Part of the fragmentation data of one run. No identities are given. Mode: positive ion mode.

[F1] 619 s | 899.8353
'313.2735' '11'
'551.5049' '15'
'552.5079' '22'
'575.5053' '14'
'576.5087' '25'
'577.5202' '65'
'578.5235' '100'
'598.4922' '17'
'599.5054' '30'
'600.5083' '59'
'601.5203' '24'
'602.5238' '46'
'603.5360' '13'
'604.5394' '25'
'625.5211' '35'
'626.5241' '76'
'864.7528' '11'
'882.7648' '85'

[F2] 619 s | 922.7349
'311.2375' '6'
'577.5198' '100'
'623.5051' '24'
'649.5198' '28'
'905.7610' '18'

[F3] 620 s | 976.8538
'601.5172' '11'
'603.5348' '8'
'628.5391' '6'
'629.5469' '44'
'630.5533' '100'
'631.5580' '94'
'648.5101' '13'
'649.5150' '18'
'650.5252' '9'
'651.5323' '13'
'654.5544' '6'
'675.5360' '6'
'676.5419' '10'
'677.5480' '31'
'678.5560' '11'
'679.5638' '24'
'941.8041' '6'
'959.7949' '75'

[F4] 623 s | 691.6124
'369.3512' '44'
'370.3568' '100'
'371.3597' '68'
'372.3622' '23'
'691.6151' '50'

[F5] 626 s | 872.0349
'525.5071' '28'
'571.5022' '20'
'573.4677' '39'
'574.4804' '10'
'574.5082' '39'
'575.4839' '49'
'575.5187' '25'
'576.4984' '29'
'576.5170' '10'
'598.4723' '100'
'600.5250' '20'
'601.5102' '90'
'854.7175' '60'

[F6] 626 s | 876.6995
'574.4907' '6'
'575.5023' '24'
'576.5071' '43'
'577.5153' '100'
'578.5221' '40'
'579.5251' '45'
'580.5385' '4'
'581.5420' '4'
'601.5185' '13'
'602.5226' '43'
'603.5299' '83'
'604.5375' '6'
'605.5408' '8'
'859.7673' '20'

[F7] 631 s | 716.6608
'369.3518' '62'
'370.3553' '100'
'371.3583' '59'

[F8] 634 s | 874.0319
'573.4839' '30'
'575.4991' '63'
'576.4791' '23'
'576.5050' '100'
'576.5309' '34'
'577.5294' '26'
'578.5251' '34'
'599.4967' '52'
'600.5057' '88'
'601.5187' '15'
'602.4968' '23'
'602.5369' '19'
'786.5891' '22'
'786.6069' '22'
'855.7311' '25'
'855.7593' '55'
'856.6976' '14'
'856.7534' '23'

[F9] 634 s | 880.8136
'577.5117' '4'
'578.5211' '12'
'579.5262' '29'
'580.5293' '37'
'581.5313' '22'
'604.5376' '6'
'605.5394' '15'
'606.5453' '21'
'607.5480' '16'
'863.7944' '3'
'880.8126' '100'

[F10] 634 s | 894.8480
'88.1138' '19'
'575.4913' '2'
'575.5154' '2'
'577.5043' '2'
'577.5408' '2'
'578.5129' '1'
'579.5157' '1'
'593.5369' '1'
'599.4937' '1'
'603.5490' '1'
'621.4910' '1'
'807.5264' '2'
'859.6967' '1'
'859.7429' '2'
'894.8442' '100'

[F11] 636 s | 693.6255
'369.3530' '32'
'370.3536' '100'
'371.3586' '100'
'372.3635' '40'
'676.5986' '4'
'693.6287' '57'

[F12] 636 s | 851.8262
'549.4883' '6'
'550.4922' '11'
'551.5049' '30'
'552.5067' '55'
'577.5202' '48'
'578.5229' '100'
'580.5378' '9'

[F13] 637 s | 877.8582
'263.2383' '4'
'265.2535' '4'
'575.5034' '47'
'576.5064' '65'
'577.5178' '73'
'578.5214' '100'
'579.5341' '45'
'580.5370' '61'
'603.5339' '65'
'604.5378' '94'
'605.5533' '5'
'606.5515' '11'
'860.7791' '15'
'875.0043' '5'

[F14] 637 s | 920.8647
'88.1137' '16'
'575.5026' '4'
'601.5323' '1'
'603.5427' '1'
'621.4902' '1'
'623.5146' '1'
'881.7395' '1'
'881.7690' '2'
'903.7399' '1'
'903.7756' '1'
'920.8599' '100'

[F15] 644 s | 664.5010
'102.1261' '11'
'177.1254' '12'
'369.3475' '100'
'440.2031' '10'
'440.2564' '10'
'495.2519' '38'
'495.2833' '10'
'496.2506' '8'
'496.2759' '76'
'551.3319' '16'
'552.3282' '27'
'577.4168' '5'
'603.4283' '6'
'608.3657' '6'
'608.3958' '81'
'629.5349' '60'
'647.4430' '12'
'647.5220' '23'

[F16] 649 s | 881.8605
'551.4985' '21'
'552.5052' '27'
'577.5170' '7'
'578.5211' '43'
'579.5267' '83'
'580.5319' '100'
'581.5419' '68'
'582.5445' '51'
'605.5515' '4'
'606.5530' '31'
'607.5573' '85'
'608.5645' '97'

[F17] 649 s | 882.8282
'551.4942' '1'
'552.5083' '5'
'553.5086' '4'
'577.5193' '1'
'578.5054' '1'
'578.5237' '2'
'579.5264' '9'
'580.5297' '16'
'581.5329' '17'
'582.5426' '9'
'583.5455' '5'
'606.5530' '2'
'607.5588' '8'
'608.5644' '19'
'609.5656' '18'
'880.0054' '1'
'882.8290' '100'

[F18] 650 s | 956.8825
'599.5013' '6'
'601.5184' '75'
'603.5336' '12'
'629.5497' '38'
'631.5647' '13'
'655.5622' '4'
'657.5811' '100'
'659.5968' '82'
'939.8364' '32'

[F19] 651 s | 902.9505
'601.5145' '28'
'603.5345' '100'
'605.5453' '32'
'629.5543' '7'
'885.7897' '8'

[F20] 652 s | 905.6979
'575.5032' '9'
'576.5056' '16'
'578.5223' '6'
'603.5345' '58'
'604.5379' '100'
'605.5502' '38'
'606.5535' '72'
'607.5654' '27'
'608.5682' '49'
'631.5652' '10'
'632.5690' '22'
'888.8083' '6'

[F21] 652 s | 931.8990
'575.5011' '6'
'576.5052' '10'
'601.5184' '40'
'602.5221' '70'
'603.5332' '30'
'604.5377' '41'
'605.5487' '7'
'606.5532' '14'
'629.5481' '24'
'630.5531' '46'
'631.5653' '50'
'632.5683' '100'
'633.5815' '44'
'634.5845' '90'
'657.5776' '6'
'658.5848' '14'
'896.8135' '5'
'914.8220' '29'

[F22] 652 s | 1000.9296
'88.1140' '14'
'100.1119' '1'
'579.5371' '1'
'866.8196' '2'
'915.7974' '1'
'940.6843' '1'
'983.8603' '1'
'1000.9225' '100'

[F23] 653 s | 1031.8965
'312.2438' '2'
'579.5314' '14'
'605.5482' '4'
'646.4813' '3'
'686.6199' '14'
'709.6236' '2'
'871.7818' '4'
'872.7582' '4'
'873.7802' '6'
'873.8208' '4'
'936.5573' '7'
'949.8032' '4'
'971.7007' '2'
'971.7334' '6'
'996.6586' '3'
'1014.8647' '7'
'1015.0385' '3'
'1031.8848' '100'

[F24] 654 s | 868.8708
'579.5352' '38'
'580.5381' '98'
'581.5409' '100'

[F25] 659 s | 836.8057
'184.0721' '9'
'313.2669' '4'
'535.5066' '14'
'537.5215' '35'
'551.5047' '14'
'563.5417' '100'
'565.5543' '29'
'577.5134' '20'
'579.5284' '9'
'591.5788' '9'
'819.7765' '14'
'836.7977' '70'

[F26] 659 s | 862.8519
'561.5238' '19'
'563.5413' '14'
'565.5560' '100'
'575.5021' '15'
'589.5555' '58'
'591.5695' '4'
'603.5333' '9'
'617.5876' '5'
'845.7948' '10'

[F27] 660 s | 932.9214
'575.5038' '9'
'577.5193' '50'
'603.5350' '42'
'605.5502' '64'
'631.5662' '64'
'633.5809' '100'
'635.5981' '16'
'659.5975' '53'
'661.6141' '4'
'915.8395' '12'

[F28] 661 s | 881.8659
'551.5022' '7'
'552.5078' '12'
'579.5350' '54'
'580.5386' '100'
'607.5660' '30'
'608.5694' '65'

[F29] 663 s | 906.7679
'577.5188' '33'
'579.5345' '8'
'605.5497' '100'
'607.5652' '73'
'633.5815' '36'
'635.5953' '5'

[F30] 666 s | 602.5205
'88.1147' '30'
'416.2520' '2'
'469.3560' '2'
'555.2772' '5'
'567.3100' '2'
'602.5173' '100'

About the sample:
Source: Mus musculus
Study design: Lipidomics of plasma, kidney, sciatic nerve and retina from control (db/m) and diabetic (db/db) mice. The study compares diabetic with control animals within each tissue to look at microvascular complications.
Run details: enos background: +/+; genotype: db/db; health: diabetic; material: plasma
Data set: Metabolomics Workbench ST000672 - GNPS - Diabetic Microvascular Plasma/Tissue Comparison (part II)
